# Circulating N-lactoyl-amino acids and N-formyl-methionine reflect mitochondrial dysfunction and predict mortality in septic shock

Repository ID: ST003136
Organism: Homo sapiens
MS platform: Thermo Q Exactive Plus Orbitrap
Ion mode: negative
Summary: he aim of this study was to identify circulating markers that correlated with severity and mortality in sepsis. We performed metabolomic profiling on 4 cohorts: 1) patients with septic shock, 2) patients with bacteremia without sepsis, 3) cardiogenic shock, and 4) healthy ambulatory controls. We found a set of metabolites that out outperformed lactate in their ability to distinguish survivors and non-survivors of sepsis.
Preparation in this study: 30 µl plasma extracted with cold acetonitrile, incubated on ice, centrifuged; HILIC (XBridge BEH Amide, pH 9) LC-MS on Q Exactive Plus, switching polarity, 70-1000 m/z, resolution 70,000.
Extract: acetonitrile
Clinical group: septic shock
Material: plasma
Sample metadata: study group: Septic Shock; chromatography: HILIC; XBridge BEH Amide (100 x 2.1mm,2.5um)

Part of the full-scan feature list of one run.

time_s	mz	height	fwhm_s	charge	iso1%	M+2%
329	310.934	4.9e6	14	1	8	23
329	408.911	3.8e6	13	1	9	25
329	646.876	2.5e6	8	1	18	43
329	158.970	2.3e6	19	1	5	8
329	506.888	1.7e6	12	1	13	39
329	808.848	1.2e6	6	2	105	-
329	212.957	1.1e6	15	-	-	-
329	392.880	1.1e6	16	1	9	32
329	827.826	1.0e6	6	2	79	-
329	452.902	9.9e5	10	1	11	25
329	686.811	9.9e5	10	1	20	46
330	91.051	1.8e7	3	1	1	2
330	114.980	3.0e6	8	-	-	-
331	103.040	2.7e6	28	-	-	-
331	156.998	2.5e6	13	1	5	11
331	156.926	9.5e5	12	-	-	-
332	91.051	9.9e7	6	1	0	-
332	189.028	7.4e7	6	1	2	8
332	88.041	1.4e7	3	1	3	16
332	186.017	1.0e7	6	1	5	16
332	218.054	8.6e6	6	1	3	14
332	384.982	6.1e6	6	1	7	24
332	482.959	3.5e6	5	1	11	28
332	287.005	3.4e6	6	-	-	-
332	223.062	2.1e6	6	-	-	-
332	417.018	1.6e6	6	-	-	-
332	580.935	1.5e6	6	1	10	35
332	172.012	1.0e6	6	-	-	-
332	319.041	9.8e5	6	-	-	-
332	514.995	9.7e5	5	-	-	-
332	342.971	9.7e5	6	-	-	-
332	381.972	9.5e5	5	-	-	-
333	221.064	2.9e7	6	-	-	-
333	173.053	9.8e5	6	-	-	-
335	88.041	1.3e7	5	1	3	17
335	231.058	2.0e6	5	1	7	9
335	91.059	2.0e6	4	-	-	-
335	228.039	1.9e6	5	-	-	-
335	130.062	1.8e6	5	-	-	-
335	133.081	1.7e6	5	-	-	-
335	271.114	1.3e6	8	1	7	-
335	260.076	1.1e6	3	-	-	-
336	114.980	2.8e6	9	1	2	8
336	137.996	1.7e6	19	1	5	-
336	294.903	1.5e6	17	1	8	25
336	119.017	1.4e6	7	1	4	-
337	101.061	9.5e5	16	-	-	-
339	173.093	7.4e6	6	1	7	-
339	195.051	7.0e6	6	1	7	-
339	165.040	5.8e6	6	-	-	-
339	229.176	5.7e6	5	1	8	-
339	135.030	3.9e6	6	-	-	-
339	152.120	2.1e6	5	-	-	-
339	220.119	1.6e6	5	-	-	-
339	94.981	1.3e6	5	1	12	-
339	101.025	8.8e5	8	1	6	-
341	118.051	3.3e7	4	1	4	-
342	200.054	6.8e6	5	1	8	-
342	173.053	4.7e6	6	-	-	-
342	238.994	3.1e6	6	-	-	-
342	360.990	1.5e6	3	-	-	-
342	315.042	1.3e6	8	-	-	-
342	278.986	1.0e6	3	-	-	-
343	320.997	1.1e7	6	1	9	7
343	403.000	9.3e6	7	-	-	-
343	127.051	3.5e6	6	-	-	-
343	209.054	2.5e6	6	-	-	-
343	649.010	2.1e6	6	1	22	-
343	731.013	9.7e5	7	-	-	-
344	141.074	2.2e6	6	-	-	-
344	209.004	1.1e6	36	-	-	-
344	141.006	1.0e6	16	-	-	-
344	291.058	1.0e6	5	-	-	-
344	116.972	9.0e5	20	-	-	-
345	141.024	3.1e6	36	1	11	27
346	158.034	9.5e6	6	-	-	-
346	141.023	6.9e6	38	1	5	12
346	156.028	3.4e6	6	-	-	-
346	322.041	3.3e6	7	-	-	-
346	404.044	3.2e6	6	-	-	-
346	76.032	3.0e6	7	-	-	-
346	240.038	2.2e6	5	-	-	-
346	486.047	1.8e6	6	-	-	-
346	568.050	1.6e6	5	-	-	-
346	402.037	1.4e6	5	-	-	-
346	320.034	1.3e6	5	-	-	-
346	305.009	1.3e6	20	-	-	-
346	141.071	1.1e6	7	-	-	-
346	74.025	1.1e6	7	-	-	-
346	650.053	9.4e5	5	-	-	-
347	141.009	2.4e6	22	-	-	-
347	291.008	2.0e6	36	-	-	-
347	553.037	1.7e6	34	-	-	-
347	141.008	1.7e6	23	-	-	-
347	140.998	1.6e6	9	-	-	-
349	82.003	1.1e6	8	-	-	-
349	387.047	9.2e5	7	-	-	-
352	124.002	3.7e7	38	-	-	-
352	141.011	7.3e6	17	1	4	-
352	127.001	5.4e6	17	-	-	-
352	140.961	2.4e6	13	-	-	-
353	141.028	1.4e6	24	-	-	-
353	141.034	1.1e6	14	-	-	-
353	141.003	9.4e5	30	-	-	-
354	145.062	1.9e7	6	1	5	-
354	227.065	1.8e7	6	1	9	-
354	309.068	5.9e6	6	1	10	-
354	391.071	5.0e6	6	1	9	-
354	473.074	3.8e6	6	1	10	-
354	555.077	1.9e6	6	1	14	-
354	637.080	1.3e6	6	-	-	-
354	249.047	1.1e6	6	-	-	-
354	167.044	1.1e6	6	-	-	-
354	127.051	1.0e6	6	-	-	-
355	125.005	1.1e6	17	-	-	-
355	719.084	9.9e5	6	-	-	-
357	154.062	2.2e6	10	-	-	-
357	140.999	1.3e6	16	-	-	-
358	236.065	1.6e6	10	-	-	-
359	189.049	7.6e6	7	-	-	-
359	107.046	4.3e6	8	-	-	-
359	186.038	2.5e6	6	-	-	-
359	141.072	2.3e6	6	-	-	-
359	271.052	1.6e6	6	-	-	-
359	353.055	1.6e6	7	-	-	-
359	104.036	1.3e6	7	-	-	-
359	435.058	1.2e6	7	-	-	-
360	131.046	8.8e5	8	-	-	-
363	215.067	1.1e6	3	-	-	-
366	141.036	1.5e6	16	-	-	-
367	122.022	2.1e6	33	-	-	-
367	146.046	1.2e6	5	-	-	-
367	174.088	1.1e6	5	-	-	-
367	455.014	9.9e5	34	-	-	-
367	256.091	9.1e5	5	-	-	-
368	427.019	9.2e6	34	-	-	-
368	141.012	7.1e6	32	-	-	-
368	658.000	1.4e6	11	-	-	-
368	740.003	1.2e6	11	-	-	-
368	614.986	9.8e5	21	-	-	-
368	844.964	9.8e5	17	1	20	-
368	264.016	9.5e5	25	-	-	-
369	141.022	4.9e6	37	-	-	-
369	627.976	1.2e6	11	-	-	-
369	305.038	1.0e6	21	-	-	-
369	141.029	9.2e5	10	-	-	-
370	141.042	9.3e5	9	-	-	-
372	668.977	1.6e6	10	-	-	-
372	428.022	1.2e6	28	-	-	-
372	82.003	1.1e6	9	-	-	-
372	780.000	1.1e6	10	-	-	-
372	532.983	1.0e6	16	-	-	-
373	141.017	1.0e9	37	1	5	1
373	305.023	2.5e8	36	1	9	2
373	223.020	1.7e8	36	1	6	1
373	387.027	1.7e8	34	1	11	2
373	469.030	9.1e7	34	1	13	3
373	551.033	4.6e7	34	1	16	-
373	633.036	2.3e7	33	1	18	5
373	345.016	1.5e7	34	1	9	2
373	263.013	1.4e7	37	-	-	-
373	715.039	1.3e7	33	1	18	-
373	574.994	7.9e6	33	1	14	4
373	656.997	6.9e6	14	-	-	-
373	492.991	6.2e6	33	1	13	4
373	509.022	5.7e6	33	1	15	-
373	410.987	5.7e6	26	1	11	-
373	739.000	5.4e6	11	-	-	-
373	797.042	3.9e6	33	1	25	-
373	821.003	3.3e6	10	1	25	-
373	288.008	3.0e6	13	-	-	-
373	903.006	2.3e6	11	1	28	-
373	370.011	2.3e6	34	-	-	-
373	206.005	2.3e6	36	-	-	-
373	879.045	1.9e6	33	-	-	-
373	615.995	1.9e6	10	1	16	-
373	591.025	1.8e6	33	-	-	-
373	373.011	1.7e6	34	-	-	-
373	697.998	1.7e6	10	2	43	-
373	985.009	1.4e6	10	-	-	-
373	452.014	1.3e6	11	-	-	-
373	709.979	1.2e6	11	-	-	-
373	125.005	1.2e6	20	-	-	-
373	70.340	9.9e5	9	-	-	-
373	762.961	8.9e5	20	1	23	-
374	750.980	1.2e6	10	2	60	-
374	926.967	1.0e6	17	1	29	-
374	791.982	9.4e5	11	1	30	-
375	141.074	2.4e6	9	-	-	-
376	181.009	2.2e7	38	1	5	-
376	99.007	1.7e7	39	-	-	-
376	328.984	2.4e6	25	-	-	-
376	413.171	1.1e6	5	-	-	-
376	142.996	1.1e6	36	-	-	-
377	154.062	3.4e6	3	-	-	-
377	246.981	2.9e6	6	1	5	-
377	83.025	1.5e6	7	-	-	-
377	222.062	1.1e6	3	-	-	-
378	179.056	2.5e7	5	1	6	-
378	239.077	1.2e7	5	1	10	-
378	107.046	2.5e6	5	-	-	-
378	94.981	2.4e6	3	-	-	-
378	195.051	2.1e6	14	-	-	-
378	145.062	2.1e6	8	-	-	-
378	161.045	1.6e6	7	-	-	-
378	155.002	1.5e6	28	-	-	-
378	119.017	1.4e6	6	-	-	-
378	155.066	1.3e6	3	-	-	-
378	215.033	1.0e6	3	-	-	-
378	101.061	9.5e5	41	-	-	-
380	417.038	6.5e6	6	1	23	13
380	499.041	2.8e6	6	1	22	-
380	581.044	9.3e5	6	1	27	13
381	313.053	9.0e7	5	1	20	13
381	335.035	2.9e7	6	1	20	13
381	156.023	2.3e7	5	2	17	-
381	343.995	7.1e6	5	1	11	-
381	291.084	6.0e6	5	1	10	-
381	136.033	5.0e6	7	1	5	1
381	315.042	3.5e6	7	1	10	-
381	157.022	3.3e6	6	2	11	-
381	375.027	2.7e6	6	1	17	11
381	133.014	1.9e6	5	-	-	-
381	649.095	1.6e6	5	1	41	41
381	627.113	1.6e6	5	1	54	33
381	671.077	8.9e5	5	1	59	37
382	103.040	1.3e6	23	-	-	-
384	112.937	2.8e6	6	-	-	-
387	99.007	6.4e6	9	-	-	-
390	96.960	1.3e6	5	-	-	-
392	296.038	1.7e6	11	-	-	-
394	96.960	7.9e7	5	1	0	5
394	194.928	2.4e7	4	-	-	-
394	112.937	1.0e7	5	-	-	-
394	118.942	2.8e6	6	-	-	-
394	216.909	2.7e6	5	-	-	-
394	200.945	1.3e6	7	1	2	4
394	114.933	9.1e5	5	-	-	-
395	136.033	4.6e6	17	-	-	-
395	133.014	1.9e6	12	-	-	-
395	101.061	9.1e5	18	-	-	-
398	154.062	3.2e6	4	1	7	-
398	172.958	1.5e6	4	-	-	-
399	315.042	3.4e6	7	-	-	-
399	129.019	1.1e6	8	-	-	-
400	389.051	1.2e7	3	1	11	4
400	605.157	1.9e6	3	-	-	-
400	112.937	1.4e6	5	-	-	-
401	313.065	6.8e6	5	1	13	-
401	583.174	3.4e6	5	1	25	-
403	291.084	1.3e9	6	1	11	2
403	621.121	1.5e7	6	1	20	6
403	145.038	8.7e6	5	-	-	-
403	72.772	3.6e6	6	-	-	-
403	247.094	3.0e6	6	1	14	-
403	273.073	2.3e6	6	1	13	-
403	123.043	1.9e6	5	-	-	-
403	951.159	1.7e6	5	1	39	-
403	913.212	1.6e6	5	1	27	-
403	88.040	1.2e6	6	-	-	-
403	187.072	9.5e5	6	-	-	-
404	329.031	2.6e8	6	1	9	1
404	164.012	2.1e8	5	2	11	-
404	329.532	1.0e7	5	-	-	-
404	659.068	9.2e6	5	1	26	5
404	494.049	7.7e6	5	2	32	-
404	333.023	4.7e6	6	1	12	-
404	166.008	4.1e6	5	-	-	-
404	165.009	1.4e6	5	-	-	-
404	164.510	1.4e6	5	-	-	-
404	721.068	1.2e6	6	1	33	-
404	340.021	9.3e5	3	-	-	-
405	351.012	3.3e6	9	1	10	-
409	141.017	9.4e6	46	-	-	-
418	103.040	1.3e6	436	-	-	-
418	111.009	9.7e5	17	1	6	-
420	191.020	1.8e7	19	1	7	2
421	343.995	1.9e7	18	1	11	2
424	342.000	1.2e6	18	1	12	-
425	315.042	3.6e6	21	1	11	2
426	133.014	9.2e5	52	-	-	-
430	239.017	4.1e6	20	1	6	9
453	155.002	1.2e6	30	-	-	-
457	96.970	1.8e6	45	-	-	-
474	172.958	2.7e6	43	-	-	-
474	96.970	1.9e6	14	-	-	-
485	173.104	2.2e6	15	1	7	-
487	172.958	3.0e6	16	-	-	-
489	131.083	1.3e6	20	1	6	-
492	145.098	4.6e6	14	1	7	-
497	172.958	2.9e6	6	-	-	-
499	96.970	1.9e6	14	-	-	-
504	172.958	3.0e6	16	-	-	-
510	155.002	1.4e6	111	-	-	-
513	96.970	2.1e6	88	-	-	-
517	172.958	2.6e6	54	-	-	-
546	344.998	3.7e6	59	-	-	-
551	343.995	3.2e7	63	-	-	-
551	291.084	4.7e6	64	1	11	2
551	342.000	2.1e6	59	1	10	-
576	172.958	2.3e6	9	-	-	-
599	96.970	1.9e6	21	-	-	-
605	172.958	3.4e6	30	-	-	-
612	172.958	3.7e6	8	-	-	-
647	96.970	1.8e6	9	-	-	-
659	116.929	8.8e5	5	-	-	-
663	172.958	4.2e6	51	-	-	-
663	96.970	1.9e6	18	-	-	-
668	172.958	4.0e6	9	-	-	-
676	96.970	1.9e6	8	-	-	-
682	172.958	3.9e6	40	-	-	-
694	96.970	2.0e6	21	-	-	-
698	116.929	1.2e6	98	-	-	-
716	96.970	1.8e6	23	-	-	-
717	172.958	3.7e6	8	-	-	-
744	89.025	1.1e6	29	-	-	-
758	172.958	3.9e6	38	-	-	-
764	116.929	1.0e6	25	-	-	-
766	89.025	1.0e6	25	-	-	-
767	172.958	4.0e6	9	-	-	-
776	96.970	1.2e6	66	-	-	-
778	172.958	4.3e6	11	-	-	-
799	172.958	5.1e6	24	1	0	-
799	89.025	9.9e5	54	-	-	-
808	172.958	5.2e6	5	-	-	-
828	89.025	9.6e5	7	-	-	-
835	116.929	1.0e6	45	-	-	-
847	172.958	7.0e6	39	-	-	-
854	255.233	1.5e6	5	1	15	-
855	283.264	1.2e6	6	1	19	2
860	172.958	8.3e6	13	-	-	-
860	116.929	1.7e6	13	-	-	-
865	166.984	1.2e6	86	1	2	1
865	232.979	1.1e6	127	-	-	-
865	232.925	1.1e6	112	-	-	-
874	94.981	1.9e6	18	-	-	-
881	315.042	9.4e5	43	1	11	2
887	172.958	9.3e6	49	-	-	-
887	94.981	2.6e6	13	-	-	-
887	154.947	1.2e6	92	-	-	-
887	173.957	9.5e5	127	1	16	4
908	94.981	3.9e6	27	-	-	-
919	94.981	4.0e6	16	-	-	-
